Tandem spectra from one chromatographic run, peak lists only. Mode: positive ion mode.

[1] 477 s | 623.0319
269.9240: 4,
289.9317: 7,
291.9285: 4,
331.9441: 11,
333.9400: 4,
351.9503: 7,
353.9467: 5,
393.9637: 17,
395.9567: 4,
413.9709: 12,
415.9667: 9,
455.9834: 17,
457.9807: 4,
475.9885: 19,
477.9840: 31,
478.9821: 4,
540.0038: 92,
541.0084: 10,
558.0164: 27,
623.0318: 100

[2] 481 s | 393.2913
148.9997: 35,
150.0029: 8,
158.9438: 11,
184.8703: 20,
393.2906: 100

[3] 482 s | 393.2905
149.0002: 94,
150.0041: 5,
151.0101: 4,
173.1119: 3,
184.8692: 7,
281.1627: 10,
282.1647: 3,
393.2908: 100

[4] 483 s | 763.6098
184.8708: 19,
210.1233: 5,
216.8997: 6,
226.9370: 4,
284.8060: 9,
299.0464: 4,
344.7658: 4,
346.7831: 5,
352.7921: 7,
393.2913: 100,
394.2962: 18,
424.7652: 4,
760.6011: 4,
760.9851: 5

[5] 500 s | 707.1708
184.8690: 1,
200.9353: 1,
223.0451: 1,
224.0455: 1,
284.7964: 1,
284.9975: 1,
286.9915: 1,
299.0541: 1,
300.0460: 1,
301.0470: 1,
355.0601: 2,
356.0588: 1,
357.0601: 2,
358.0620: 1,
359.0228: 1,
361.0179: 1,
373.0896: 1,
431.0815: 1,
707.1706: 100

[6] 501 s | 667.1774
73.0158: 11,
147.0413: 7,
149.0220: 19,
150.0219: 4,
167.0339: 13,
168.0347: 5,
184.8697: 4,
207.0173: 6,
221.0670: 12,
222.0681: 4,
225.0265: 24,
239.0793: 32,
240.0809: 8,
266.9857: 5,
281.0406: 7,
284.8024: 4,
284.9976: 20,
285.9963: 5,
299.0495: 15,
300.0524: 8,
324.9749: 4,
341.0076: 40,
342.0065: 18,
342.9992: 10,
355.0607: 36,
356.0601: 8,
357.0558: 6,
359.0200: 100,
360.0210: 31,
361.0191: 24,
418.9869: 9,
419.9881: 4,
429.0827: 28,
430.0813: 11,
431.0851: 7,
622.0258: 9

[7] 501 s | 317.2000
91.0298: 5,
93.0412: 11,
105.0431: 8,
107.0585: 5,
119.0589: 22,
121.0764: 9,
133.0773: 6,
135.0556: 5,
145.0778: 11,
147.0910: 11,
149.0711: 5,
157.0802: 10,
159.0948: 7,
160.0964: 5,
162.0830: 5,
173.1107: 8,
175.0871: 7,
177.0704: 5,
183.0969: 6,
184.8685: 11,
185.1130: 6,
190.9837: 5,
197.1130: 6,
207.0147: 21,
208.9969: 5,
223.0463: 31,
224.0471: 9,
225.0260: 100,
226.0244: 23,
227.0205: 17,
265.0024: 7,
266.9925: 5,
281.0368: 15,
283.0146: 8,
299.0525: 12,
299.1805: 5

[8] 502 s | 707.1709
223.0482: 1,
224.0485: 1,
225.0422: 1,
284.9974: 1,
286.9948: 1,
299.0508: 1,
300.0516: 1,
301.0464: 1,
343.0064: 1,
355.0607: 2,
356.0618: 2,
357.0596: 3,
358.0618: 1,
359.0202: 1,
360.0195: 1,
361.0172: 1,
373.0904: 1,
431.0800: 1,
707.1708: 100

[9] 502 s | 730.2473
149.0243: 9,
211.0015: 13,
223.0473: 53,
224.0450: 13,
225.0260: 15,
239.0803: 10,
281.0385: 12,
284.8022: 12,
284.9968: 25,
285.0250: 48,
286.0013: 13,
297.0682: 20,
299.0493: 31,
301.0476: 10,
341.0108: 24,
342.0040: 10,
355.0616: 86,
356.0625: 38,
357.0615: 24,
359.0190: 57,
360.0207: 18,
361.0175: 11,
371.0919: 40,
372.0888: 13,
373.0834: 19,
429.0821: 60,
430.0834: 22,
431.0760: 25,
445.1055: 9,
446.1149: 13,
467.0984: 100,
468.0958: 35,
469.1028: 16,
541.1185: 86,
542.1147: 16,
543.1140: 24

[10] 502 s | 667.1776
73.0153: 10,
91.0282: 3,
147.0429: 10,
149.0224: 19,
150.0240: 3,
167.0344: 19,
207.0150: 5,
221.0674: 13,
222.0679: 3,
223.0473: 3,
225.0262: 27,
226.0267: 5,
227.0240: 3,
239.0793: 25,
240.0802: 5,
266.9858: 7,
281.0377: 7,
284.9969: 16,
285.9981: 5,
299.0503: 14,
300.0524: 4,
324.9751: 4,
341.0084: 39,
342.0086: 11,
342.9998: 8,
355.0604: 30,
356.0617: 12,
357.0602: 5,
359.0195: 100,
360.0194: 30,
361.0182: 19,
400.9796: 4,
418.9885: 6,
429.0824: 27,
430.0830: 11,
431.0815: 6

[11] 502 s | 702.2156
73.0153: 5,
149.0222: 8,
167.0343: 7,
207.0140: 3,
223.0469: 38,
224.0483: 8,
225.0267: 15,
226.0278: 3,
266.9853: 8,
281.0382: 16,
282.0397: 3,
284.9967: 29,
285.9988: 7,
286.9943: 4,
297.0704: 9,
299.0494: 42,
300.0501: 12,
301.0479: 6,
303.0073: 3,
341.0078: 15,
342.0089: 5,
343.0037: 3,
355.0607: 100,
356.0612: 35,
357.0588: 19,
358.0576: 3,
359.0193: 43,
360.0201: 14,
361.0175: 7,
371.0926: 28,
372.0934: 8,
373.0829: 7,
429.0821: 22,
430.0829: 11,
431.0814: 6,
445.1151: 6

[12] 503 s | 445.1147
73.0149: 27,
91.0279: 13,
92.0303: 5,
147.0439: 36,
148.0432: 10,
149.0216: 66,
150.0249: 9,
151.0220: 3,
167.0347: 50,
168.0358: 14,
169.0323: 5,
184.8695: 4,
207.0150: 11,
208.0167: 7,
223.0481: 11,
225.0262: 67,
226.0272: 13,
227.0258: 4,
239.0757: 5,
240.0812: 3,
266.9851: 3,
281.0353: 3,
284.9949: 5,
299.0490: 13,
324.9759: 24,
325.9746: 5,
326.9731: 6,
341.0080: 52,
342.0079: 13,
342.9932: 22,
343.9853: 12,
344.9839: 8,
359.0193: 100,
360.0210: 42,
361.0153: 19,
362.0180: 4

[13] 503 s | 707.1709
149.0227: 1,
223.0480: 2,
224.0482: 1,
225.0416: 1,
281.0392: 1,
284.9980: 1,
285.9975: 1,
286.9955: 1,
299.0515: 1,
300.0515: 1,
301.0483: 1,
341.0105: 1,
343.0060: 1,
355.0612: 3,
356.0597: 2,
357.0582: 3,
358.0610: 1,
359.0212: 1,
360.0201: 1,
361.0181: 2,
362.0169: 1,
371.0915: 1,
373.0866: 1,
431.0792: 1,
707.1705: 100

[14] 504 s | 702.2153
73.0152: 8,
149.0223: 8,
167.0349: 9,
168.0353: 3,
207.0145: 4,
223.0469: 48,
224.0479: 10,
225.0274: 19,
239.0793: 3,
266.9852: 8,
268.9800: 4,
281.0406: 17,
284.9961: 30,
286.0001: 6,
286.9944: 4,
297.0705: 11,
299.0506: 54,
300.0516: 18,
301.0433: 6,
341.0081: 14,
342.0117: 6,
343.0031: 4,
355.0602: 100,
356.0607: 40,
357.0573: 23,
358.0597: 4,
359.0201: 49,
360.0208: 13,
361.0159: 10,
371.0917: 17,
372.0918: 7,
373.0678: 6,
429.0830: 24,
430.0839: 7,
431.0777: 5,
445.1127: 7

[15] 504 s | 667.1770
73.0147: 9,
147.0423: 7,
149.0218: 22,
150.0262: 8,
167.0349: 13,
184.8701: 7,
207.0137: 9,
221.0690: 10,
225.0261: 25,
226.0253: 6,
239.0789: 22,
240.0752: 6,
266.9840: 10,
281.0410: 6,
284.8040: 12,
284.9989: 12,
285.7985: 5,
285.9975: 6,
299.0497: 13,
301.0465: 4,
341.0075: 22,
342.0096: 12,
343.0080: 15,
355.0596: 23,
356.0599: 6,
357.0535: 5,
359.0207: 100,
360.0214: 31,
361.0170: 18,
400.9752: 4,
418.9835: 4,
429.0854: 24,
430.0850: 12,
431.0809: 6,
552.2698: 5,
622.0303: 21

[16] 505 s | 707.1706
80.9191: 1,
91.0292: 1,
184.8696: 1,
200.9329: 2,
225.0477: 1,
226.9342: 1,
268.9773: 1,
284.8022: 2,
286.8000: 1,
286.9911: 1,
299.0488: 1,
300.0479: 1,
336.9169: 1,
346.7823: 1,
347.7772: 1,
355.0612: 1,
356.0630: 1,
357.0536: 1,
358.0582: 1,
359.0267: 1,
360.0221: 1,
374.0927: 1,
431.0819: 1,
704.6145: 1,
707.1705: 100

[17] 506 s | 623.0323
289.9302: 7,
290.9142: 4,
331.9438: 8,
333.9391: 4,
351.9518: 8,
393.9634: 17,
413.9697: 13,
415.9655: 10,
455.9822: 16,
457.9809: 5,
475.9896: 17,
477.9855: 31,
540.0031: 82,
541.0056: 8,
558.0150: 28,
623.0322: 100

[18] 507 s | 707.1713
80.9157: 1,
158.9407: 1,
162.8849: 1,
184.8696: 3,
190.8839: 1,
200.9345: 2,
224.0527: 1,
225.0330: 1,
226.9377: 2,
268.9836: 1,
282.8171: 1,
284.8055: 4,
284.9934: 1,
299.0534: 1,
300.0457: 2,
339.1823: 1,
342.7601: 2,
346.7714: 1,
355.0607: 2,
356.0594: 1,
357.0591: 1,
358.0533: 1,
359.0262: 1,
431.0824: 1,
446.9763: 1,
447.7082: 1,
546.6545: 1,
707.1702: 100

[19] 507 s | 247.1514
83.0301: 6,
107.0325: 5,
124.0615: 100,
148.0637: 29,
165.0919: 12,
189.0942: 6,
206.1249: 5,
231.0046: 5

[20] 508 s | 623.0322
269.9242: 5,
287.9372: 5,
289.9311: 5,
291.9265: 5,
329.9480: 4,
331.9437: 11,
333.9390: 4,
351.9514: 7,
353.9473: 4,
373.9560: 4,
393.9637: 22,
413.9714: 13,
415.9660: 14,
455.9819: 17,
457.9783: 6,
475.9894: 21,
477.9855: 34,
478.9822: 5,
540.0040: 87,
541.0063: 12,
558.0161: 32,
623.0325: 100

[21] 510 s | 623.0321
269.9221: 5,
289.9318: 5,
291.9262: 4,
331.9435: 8,
351.9512: 6,
353.9471: 4,
373.9541: 4,
393.9634: 20,
413.9706: 14,
415.9651: 12,
455.9818: 18,
457.9772: 5,
475.9893: 19,
477.9849: 34,
540.0042: 92,
541.0063: 11,
558.0159: 30,
559.0202: 4,
623.0325: 100

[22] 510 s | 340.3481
88.0460: 2,
102.0634: 3,
102.1003: 1,
116.0811: 2,
124.0858: 1,
158.1342: 1,
172.1509: 1,
180.1540: 2,
194.1710: 2,
238.2366: 6,
256.2493: 100,
257.2525: 15,
258.2543: 3,
298.2983: 76,
299.3025: 14,
300.3009: 1,
340.3471: 46

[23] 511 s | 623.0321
269.9253: 4,
287.9345: 4,
289.9302: 5,
290.9153: 4,
331.9426: 9,
351.9505: 7,
353.9454: 4,
393.9633: 20,
413.9703: 11,
415.9654: 14,
455.9810: 14,
457.9786: 5,
475.9888: 20,
477.9843: 32,
478.9836: 5,
540.0041: 89,
541.0082: 11,
558.0154: 27,
623.0320: 100

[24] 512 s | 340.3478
81.0379: 2,
83.0561: 2,
88.0468: 9,
95.0583: 5,
97.0696: 2,
102.0642: 5,
110.0783: 2,
114.0651: 2,
116.0797: 3,
125.1096: 2,
149.1094: 3,
152.1230: 1,
162.8860: 2,
163.1281: 2,
184.8698: 2,
186.1698: 2,
238.2390: 6,
256.2495: 100,
257.2531: 18,
274.2623: 2,
298.2987: 78,
299.3035: 17,
338.3340: 2,
340.3479: 47

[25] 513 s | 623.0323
287.9330: 4,
289.9314: 4,
331.9430: 11,
351.9507: 7,
353.9456: 4,
393.9633: 18,
413.9709: 12,
415.9658: 13,
455.9818: 17,
457.9774: 5,
475.9904: 17,
477.9857: 35,
540.0037: 85,
541.0110: 8,
558.0156: 27,
559.0182: 4,
623.0324: 100

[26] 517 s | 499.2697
140.0433: 4,
158.9413: 7,
162.8839: 5,
184.8686: 29,
190.8825: 6,
226.9365: 4,
282.8080: 4,
284.8034: 12,
497.3811: 5,
499.2687: 100

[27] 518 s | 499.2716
120.9449: 2,
158.9422: 4,
162.8865: 6,
184.8698: 15,
185.8671: 2,
226.9335: 3,
252.8634: 4,
254.0349: 3,
284.8001: 3,
346.7796: 2,
441.2010: 2,
497.3702: 4,
499.2702: 100

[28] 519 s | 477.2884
80.9188: 4,
91.0237: 4,
147.0904: 5,
158.9397: 5,
161.1093: 5,
176.9905: 7,
184.8714: 8,
253.0287: 100,
254.0309: 22,
271.0463: 6,
309.0945: 58,
310.0977: 17,
327.1035: 12,
346.7760: 4,
347.7790: 3,
365.1591: 45,
366.1653: 6,
383.1715: 7

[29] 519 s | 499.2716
90.9462: 9,
158.9425: 19,
162.8852: 20,
165.9041: 5,
184.8694: 54,
185.8704: 7,
190.8801: 9,
226.8618: 5,
226.9333: 7,
242.8293: 14,
252.8613: 18,
284.7969: 24,
285.8013: 8,
339.1815: 5,
497.2777: 5,
499.2706: 100

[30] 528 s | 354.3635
88.0826: 1,
90.9492: 1,
102.0634: 2,
116.0797: 4,
184.8709: 2,
266.2690: 2,
270.2647: 6,
271.2732: 1,
294.3047: 2,
312.3153: 100,
313.3181: 18,
314.3247: 2,
354.3646: 59

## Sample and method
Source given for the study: Rivulariaceae
MS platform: maXis
Study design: Extracts and solid-phase extraction (SPE) fractions of cyanobacteria (Rivulariaceae) were analysed by LC-MS/MS for molecular networking. The runs include crude extracts, SPE fractions, methanol blanks and QC samples; no treatment comparison is designed.
Sample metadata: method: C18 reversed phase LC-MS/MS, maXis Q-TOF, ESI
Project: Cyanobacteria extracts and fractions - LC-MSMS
